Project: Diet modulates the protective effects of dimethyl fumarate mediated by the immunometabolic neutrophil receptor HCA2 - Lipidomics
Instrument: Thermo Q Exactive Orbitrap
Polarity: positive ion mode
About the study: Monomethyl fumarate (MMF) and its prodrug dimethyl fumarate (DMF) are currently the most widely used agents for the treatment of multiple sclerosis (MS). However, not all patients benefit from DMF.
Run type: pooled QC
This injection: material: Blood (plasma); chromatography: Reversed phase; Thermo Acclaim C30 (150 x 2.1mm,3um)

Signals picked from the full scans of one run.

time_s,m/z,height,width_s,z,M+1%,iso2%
1076,969.695,3.9e5,13,1,49,21
1079,650.645,1.3e7,11,1,47,11
1079,1322.265,4.9e6,7,1,88,41
1079,614.624,2.9e6,11,1,45,9
1079,880.715,1.2e6,22,1,58,39
1079,1339.207,9.1e5,12,1,93,51
1079,688.601,7.3e5,12,1,48,-
1079,1365.223,6.4e5,9,1,93,-
1079,1738.475,4.5e5,9,1,158,-
1079,740.614,4.1e5,9,-,-,-
1079,709.695,3.5e5,9,1,49,-
1079,264.268,3.2e5,9,-,-,-
1079,602.623,3.1e5,14,1,59,-
1079,708.698,2.8e5,11,-,-,-
1082,1417.255,5.3e5,11,1,106,49
1082,575.504,5.3e5,24,1,41,-
1082,735.569,5.0e5,18,-,-,-
1082,601.520,4.9e5,16,1,55,-
1082,958.751,3.0e5,13,1,55,-
1084,762.661,3.0e6,29,1,57,-
1084,767.616,2.9e6,29,1,55,16
1084,895.737,2.4e6,38,1,57,-
1084,921.751,2.0e6,49,1,58,-
1084,963.707,2.7e5,13,1,28,-
1084,887.676,2.6e5,11,1,42,-
1084,954.789,2.4e5,18,1,53,-
1085,788.677,8.0e6,10,1,55,15
1085,793.632,7.3e6,10,1,53,16
1085,917.721,2.6e6,21,1,63,-
1085,912.766,1.8e6,21,1,60,-
1085,891.705,1.7e6,13,1,58,-
1085,657.580,1.5e6,10,1,42,12
1085,599.504,9.4e5,11,1,46,-
1085,843.734,7.4e5,17,1,58,19
1085,809.608,7.3e5,10,-,-,-
1085,491.410,6.2e5,10,1,33,-
1085,1443.271,6.1e5,7,1,104,44
1085,870.727,5.6e5,33,-,-,-
1085,652.625,3.5e5,9,1,46,-
1085,771.651,3.5e5,10,1,55,-
1085,888.709,3.3e5,17,1,70,-
1085,893.664,3.2e5,17,1,53,-
1085,862.710,3.2e5,9,1,57,-
1085,978.791,2.9e5,13,1,65,26
1085,737.578,2.7e5,11,1,33,-
1085,617.588,2.5e5,9,1,47,-
1087,846.695,1.4e6,22,1,54,15
1087,886.751,1.1e6,15,1,71,-
1087,699.596,8.8e5,12,1,45,12
1087,721.579,7.7e5,10,1,42,12
1087,837.655,5.2e5,10,1,50,-
1087,1128.858,2.5e5,19,1,75,-
1089,711.569,1.9e6,18,1,50,14
1090,703.585,4.0e6,11,1,47,12
1090,481.425,6.9e5,9,1,36,-
1092,698.630,2.9e6,11,1,46,12
1092,872.711,2.2e6,21,1,59,17
1092,729.601,1.6e6,9,1,45,14
1092,724.645,1.5e6,9,1,46,16
1092,833.607,5.4e5,9,1,61,29
1092,507.441,3.4e5,9,1,39,-
1092,719.559,3.4e5,11,1,44,-
1094,812.677,4.1e6,9,1,60,-
1094,817.633,4.1e6,9,1,57,-
1094,858.722,2.7e5,27,1,41,-
1096,940.742,3.5e6,10,1,71,24
1096,945.695,3.1e6,10,1,70,24
1096,920.740,1.3e6,15,-,-,-
1096,838.693,6.2e5,15,1,59,-
1096,843.648,6.1e5,13,1,52,-
1096,1014.788,5.0e5,13,1,66,-
1096,961.668,4.2e5,10,1,88,37
1096,1036.770,3.1e5,13,1,61,-
1098,990.753,1.5e6,13,1,73,26
1098,995.711,1.3e6,13,1,73,26
1098,888.765,1.2e6,18,1,66,-
1098,1202.336,1.2e6,8,1,119,-
1098,1040.768,7.6e5,9,1,71,22
1098,1813.498,6.0e5,11,1,140,-
1098,1045.726,5.8e5,9,1,82,34
1098,919.680,5.5e5,15,1,56,-
1098,914.725,5.3e5,13,1,70,-
1101,674.642,4.2e6,11,1,47,11
1101,939.705,1.2e6,11,-,-,-
1101,934.750,1.2e6,13,1,65,22
1101,644.632,2.5e5,9,-,-,-
1102,652.660,3.5e6,11,1,46,11
1102,846.731,7.0e5,10,1,59,21
1102,634.650,6.5e5,13,1,52,-
1102,622.650,5.2e5,9,1,47,-
1102,1469.264,4.7e5,8,1,108,53
1102,891.782,3.9e5,40,-,-,-
1102,806.740,3.1e5,10,-,-,-
1102,868.710,2.4e5,16,-,-,-
1105,864.708,3.6e6,9,1,56,-
1105,833.584,3.0e6,11,1,67,23
1105,869.663,2.9e6,12,1,59,-
1105,1612.233,2.3e6,8,1,116,64
1105,840.685,2.2e6,9,1,66,23
1105,854.676,1.7e6,11,1,60,16
1105,853.682,1.0e6,11,-,-,-
1105,713.550,7.2e5,9,1,61,-
1105,777.618,6.7e5,9,1,53,20
1105,671.503,4.2e5,11,-,-,-
1105,645.488,4.2e5,11,1,56,-
1105,856.749,3.7e5,16,-,-,-
1105,763.604,3.5e5,9,1,49,-
1105,603.441,3.4e5,9,1,44,-
1105,755.616,3.4e5,18,1,43,-
1105,659.503,3.1e5,9,1,46,-
1105,885.638,3.0e5,16,1,81,-
1105,750.661,2.9e5,16,1,63,-
1105,739.566,2.6e5,9,-,-,-
1105,1665.284,2.6e5,6,-,-,-
1105,699.535,2.6e5,9,1,48,-
1105,535.378,2.4e5,9,1,35,-
1107,869.721,7.4e5,44,-,-,-
1107,941.805,4.8e5,17,1,81,-
1107,696.687,3.8e5,13,1,48,-
1107,718.669,3.1e5,13,1,47,-
1110,967.819,1.1e6,19,1,66,25
1110,990.790,9.5e5,11,1,57,25
1110,1012.769,5.2e5,9,1,57,-
1110,1016.809,3.1e5,10,1,83,-
1110,884.736,2.4e5,13,1,55,-
1112,793.632,4.9e6,10,1,50,-
1112,686.643,2.5e6,9,1,47,12
1112,646.650,1.5e6,11,1,45,10
1112,664.661,6.9e5,11,1,48,-
1112,908.736,5.1e5,11,-,-,-
1112,809.608,4.5e5,7,-,-,-
1112,913.691,4.3e5,9,1,56,-
1112,1034.754,3.1e5,9,-,-,-
1114,788.676,4.9e6,13,1,52,-
1114,921.694,3.7e6,14,1,66,-
1114,987.683,1.9e6,8,1,74,-
1114,687.569,9.5e5,13,1,57,-
1115,895.678,3.8e6,9,1,61,-
1115,1021.725,2.1e6,6,1,66,-
1115,1888.512,8.7e5,9,-,-,-
1118,890.722,7.7e6,15,1,62,-
1118,1016.766,4.9e6,10,1,68,31
1118,893.720,2.1e6,7,-,-,-
1118,854.743,1.6e6,12,1,85,-
1118,910.748,1.6e6,18,1,59,-
1118,918.809,1.1e6,25,1,43,-
1118,881.759,1.0e6,26,1,53,-
1118,1616.302,9.3e5,14,1,94,-
1118,1666.318,8.1e5,12,1,141,-
1118,915.704,6.1e5,15,-,-,-
1118,783.570,3.2e5,40,-,-,-
1121,1459.284,1.2e7,8,1,100,48
1121,733.573,1.0e7,14,1,43,17
1121,916.738,9.2e6,20,1,68,-
1121,785.586,4.3e6,11,-,-,-
1121,1454.197,3.2e6,8,1,84,46
1121,914.779,3.2e6,17,1,47,-
1121,753.669,3.1e6,14,1,57,26
1121,721.633,2.5e6,8,1,56,-
1121,1429.185,2.3e6,11,1,73,-
1121,888.764,2.3e6,17,1,57,-
1121,811.600,2.0e6,14,-,-,-
1121,921.562,1.3e6,14,1,67,-
1121,859.697,1.2e6,10,1,59,-
1121,853.574,1.2e6,14,-,-,-
1121,947.577,1.1e6,11,-,-,-
1121,989.549,8.6e5,14,-,-,-
1121,775.557,6.9e5,11,-,-,-
1121,914.722,5.9e5,20,-,-,-
1121,857.757,5.3e5,19,-,-,-
1121,1515.256,4.6e5,14,-,-,-
1124,493.424,9.2e6,11,1,34,-
1124,1142.366,7.2e6,11,1,104,90
1124,549.487,6.5e6,11,-,-,-
1124,759.588,6.2e6,14,1,55,20
1124,845.661,3.0e6,17,1,52,-
1124,1276.352,1.9e6,8,1,118,-
1124,1540.269,1.3e6,14,1,66,-
1124,1480.207,1.2e6,11,1,85,72
1124,780.679,1.1e6,11,1,61,-
1124,923.763,9.7e5,31,1,54,-
1124,892.792,9.3e5,17,1,75,-
1124,1506.214,8.5e5,11,-,-,-
1124,960.763,8.0e5,17,1,62,-
1124,828.593,5.2e5,11,-,-,-
1124,769.706,3.9e5,14,-,-,-
1127,524.475,3.2e6,8,1,13,-
1127,897.750,1.7e6,17,1,64,-
1127,1592.299,1.2e6,17,1,147,-
1127,871.735,8.7e5,17,1,77,-
1127,1354.203,8.3e5,14,1,88,-
1127,1566.285,6.8e5,19,1,126,-
1127,603.533,5.2e5,32,-,-,-
1127,615.496,3.4e5,14,-,-,-
1129,547.471,1.2e7,14,1,37,-
1129,1490.256,8.4e6,11,1,104,55
1129,1642.316,1.6e6,11,1,94,84
1129,465.393,1.4e6,11,1,39,-
1129,577.518,1.2e6,19,1,50,-
1129,884.734,1.1e6,11,-,-,-
1129,1485.299,1.0e6,14,-,-,-
1129,1668.331,9.7e5,22,1,102,-
1129,597.486,9.6e5,19,-,-,-
1129,863.673,4.0e5,11,-,-,-
1129,1130.871,3.7e5,23,-,-,-
1132,1516.271,4.1e6,11,1,106,60
1132,814.690,2.7e6,25,1,71,-
1132,1694.346,2.3e6,8,1,100,60
1132,819.645,1.6e6,13,1,47,-
1132,636.664,1.6e6,11,-,-,-
1132,1744.364,1.1e6,8,1,132,-
1132,787.602,9.9e5,24,-,-,-
1132,1720.359,8.6e5,10,1,69,-
1132,805.702,8.3e5,10,-,-,-
1132,647.502,8.1e5,10,-,-,-
1132,551.502,6.9e5,10,-,-,-
1132,1961.527,5.4e5,8,1,146,-
1132,619.600,5.0e5,16,1,35,-
1132,1381.224,4.8e5,11,-,-,-
1132,1328.189,4.7e5,11,-,-,-
1132,862.746,3.8e5,24,-,-,-
1135,795.646,1.3e7,13,1,54,15
1135,1013.697,2.9e6,10,1,67,40
1135,963.682,2.9e6,13,1,64,31
1135,601.517,1.9e6,21,1,47,-
1135,633.578,1.8e6,13,1,41,-
1135,575.502,1.7e6,21,1,38,-
1135,1020.797,1.4e6,10,1,53,-
1135,1542.286,1.4e6,13,1,124,57
1135,491.408,1.3e6,10,-,-,-
1135,659.593,1.1e6,16,1,51,-
1135,1034.791,9.6e5,10,1,59,-
1135,984.776,7.8e5,13,-,-,-
1135,1873.432,5.6e5,10,-,-,-
1135,904.738,4.7e5,29,-,-,-
1135,983.781,4.4e5,10,-,-,-
1135,1156.886,4.2e5,21,1,61,-
1135,909.693,3.6e5,23,-,-,-
1135,773.665,3.2e5,13,-,-,-
1135,832.713,2.9e5,29,-,-,-
1135,986.778,2.8e5,16,-,-,-
1137,685.551,5.3e5,18,1,46,-
1139,519.440,1.1e7,24,1,36,-
1139,599.502,6.6e6,13,1,42,-
1139,1620.335,5.4e6,10,1,113,64
1139,837.635,5.2e6,10,1,56,20
1139,799.680,4.8e6,10,1,51,19
1139,845.741,2.2e6,10,1,27,-
1139,1568.304,2.0e6,10,1,98,58
1139,895.742,1.3e6,29,1,60,-
1139,1746.378,1.2e6,16,1,125,-
1139,1594.319,1.1e6,10,1,111,-
1139,889.650,9.5e5,10,1,49,-
1139,1671.351,6.1e5,21,-,-,-
1139,1025.624,5.4e5,10,-,-,-
1139,1796.395,5.3e5,10,1,140,-
1139,660.665,4.7e5,13,1,37,-
1142,858.727,1.8e6,18,1,49,-
1142,857.732,1.1e6,10,-,-,-
1142,1697.365,1.1e6,18,-,-,-
1142,711.568,1.0e6,10,-,-,-
1142,700.657,4.5e5,13,-,-,-
1142,635.537,2.7e5,10,-,-,-
1145,936.764,1.1e6,18,1,71,-
1145,941.721,9.2e5,10,-,-,-
1145,1106.871,3.3e5,21,1,82,-
1145,859.678,2.7e5,21,1,45,-
1147,866.722,8.1e6,29,1,61,-
1147,871.677,4.9e6,26,1,59,-
1147,1216.385,3.9e6,11,1,120,-
1147,1350.371,2.9e6,11,1,132,-
1147,1772.395,1.1e6,13,1,123,-
1147,813.683,7.5e5,11,-,-,-
1147,535.471,6.5e5,10,-,-,-
1147,481.424,5.8e5,10,-,-,-
1147,935.708,4.8e5,19,1,78,36
1147,854.722,4.8e5,29,1,58,-
1147,865.688,4.8e5,16,-,-,-
1147,887.651,4.4e5,26,1,72,-
1147,1530.289,2.6e5,13,1,101,-
1150,840.706,9.0e6,10,1,57,-
1150,989.697,6.6e6,13,1,70,37
1150,726.660,5.7e6,10,1,48,14
1150,845.662,4.6e6,10,1,58,-
1150,731.615,4.1e6,13,1,49,12
1150,752.675,3.7e6,10,1,51,16
1150,1874.443,3.1e6,19,1,120,-
1150,1010.791,2.4e6,13,1,66,28
1150,757.631,2.3e6,16,1,49,14
1150,1924.457,1.9e6,16,1,126,105
1150,972.781,1.9e6,13,-,-,-
1150,1009.795,1.1e6,16,-,-,-
1150,509.456,1.1e6,10,1,32,-
1150,930.753,1.1e6,16,1,85,-
1150,1041.712,8.2e5,11,1,85,29
1150,621.487,7.7e5,19,1,46,-
1150,1132.887,7.5e5,26,1,72,34
1150,860.735,6.4e5,21,1,42,-
1150,1633.339,4.4e5,11,1,64,-
1150,1823.411,4.3e5,10,-,-,-
1150,1684.360,4.3e5,8,-,-,-
1150,1869.486,3.7e5,8,1,90,-
1150,861.636,3.4e5,10,-,-,-
1150,905.742,3.2e5,23,-,-,-
1150,1159.903,2.6e5,13,-,-,-
1150,838.747,2.6e5,13,-,-,-
1150,1128.675,2.4e5,13,-,-,-
1153,1018.781,2.2e6,11,1,82,-
1153,922.762,1.3e6,13,-,-,-
1153,901.727,1.3e6,13,1,84,-
1153,1023.740,1.2e6,11,1,75,-
1153,735.568,1.1e6,16,1,69,-
1153,1798.407,8.9e5,16,1,117,-
1153,730.613,7.7e5,16,-,-,-
1153,968.689,6.1e5,13,-,-,-
1153,1044.796,4.8e5,19,1,95,-
1153,689.584,4.1e5,16,1,60,-
1153,1177.686,4.1e5,11,1,71,-
1153,1049.755,3.0e5,11,1,77,-
1153,675.589,2.7e5,13,-,-,-
1153,507.440,2.5e5,16,-,-,-
1155,847.677,5.9e6,29,-,-,-
1155,1824.426,1.8e6,13,1,129,-
1155,1848.427,5.6e5,11,1,110,-
1155,545.456,4.9e5,26,1,50,-
1158,897.694,1.1e7,13,1,56,-
1158,939.682,4.6e6,19,1,62,25
1158,778.690,1.7e6,21,1,59,24
1158,960.775,1.4e6,21,1,63,43
1158,889.668,1.2e6,11,1,60,-
1158,804.707,1.2e6,29,1,55,-
1158,783.646,1.1e6,16,1,51,-
1158,571.471,1.1e6,27,1,45,-
1158,913.669,9.6e5,13,1,70,-
1158,959.781,9.1e5,21,-,-,-
1158,809.661,6.3e5,11,-,-,-
1158,863.651,4.1e5,24,1,86,-
1158,687.567,4.1e5,11,-,-,-
1158,934.761,3.7e5,42,-,-,-
1158,1127.671,3.0e5,16,-,-,-
1161,912.764,2.1e6,16,1,65,-
1161,1774.406,1.4e6,21,1,172,-
1161,886.753,1.2e6,43,1,49,-
1161,891.706,6.4e5,11,-,-,-
1161,885.693,5.7e5,19,-,-,-
1161,995.847,4.7e5,10,-,-,-
1163,597.487,9.0e6,13,1,45,-
1163,878.730,4.6e6,27,-,-,-
1163,1776.424,4.6e6,10,1,113,57
1163,915.683,3.8e6,13,1,71,-
1163,1800.426,3.2e6,13,1,110,79
1163,1025.754,2.7e6,13,1,69,-
1163,936.774,2.6e6,10,-,-,-
1163,1850.437,2.6e6,10,1,103,70
1163,935.779,1.9e6,11,-,-,-
1163,894.662,1.9e6,18,-,-,-
1163,890.781,1.6e6,16,1,73,-
1163,916.793,1.5e6,68,1,53,-
1163,1771.466,1.2e6,10,-,-,-
1163,969.831,9.1e5,16,1,83,-
1163,1901.456,6.1e5,19,1,107,92
1163,724.716,6.0e5,13,-,-,-
1163,1103.672,5.8e5,13,-,-,-
1163,759.570,5.1e5,10,-,-,-
1163,964.791,4.1e5,10,-,-,-
1166,965.697,1.3e7,13,1,71,35
1166,1826.441,1.2e7,11,1,116,77
1166,1020.799,1.1e7,13,1,74,27
1166,973.801,1.0e7,11,1,31,-
1166,599.502,8.7e6,11,-,-,-
1166,986.790,7.7e6,11,1,60,-
1166,928.747,6.6e6,13,-,-,-
1166,1426.389,6.6e6,11,1,93,55
1166,1871.501,5.9e6,13,1,126,82
1166,1424.388,4.6e6,8,-,-,-
1166,647.502,4.5e6,13,1,51,-
1166,985.794,4.4e6,11,-,-,-
1166,1292.402,4.4e6,8,1,77,-
1166,848.681,4.1e6,27,-,-,-
1166,1017.712,4.1e6,11,1,70,-
1166,1821.488,4.1e6,11,1,97,-
1166,898.765,2.3e6,24,-,-,-
1166,880.738,2.2e6,16,1,57,-
1166,882.776,2.1e6,11,1,53,-
1166,956.766,1.8e6,11,1,64,-
1166,1928.477,1.2e6,13,-,-,-
1166,1795.470,8.9e5,13,1,104,-
1166,1008.687,5.8e5,8,1,77,-
1166,825.695,5.5e5,24,1,82,-
1166,1357.653,5.5e5,13,-,-,-
1166,864.766,4.9e5,19,-,-,-
1166,1770.459,3.6e5,10,-,-,-
1166,617.513,2.7e5,10,-,-,-
1169,999.739,9.6e6,16,1,75,-
1169,1748.394,1.2e6,27,1,163,-
1169,1926.471,1.0e6,11,-,-,-
1169,1015.715,8.5e5,16,1,64,-
1169,1014.811,5.5e5,27,-,-,-
1171,1698.380,1.2e7,11,1,117,-
1171,1672.365,8.9e6,13,1,132,-
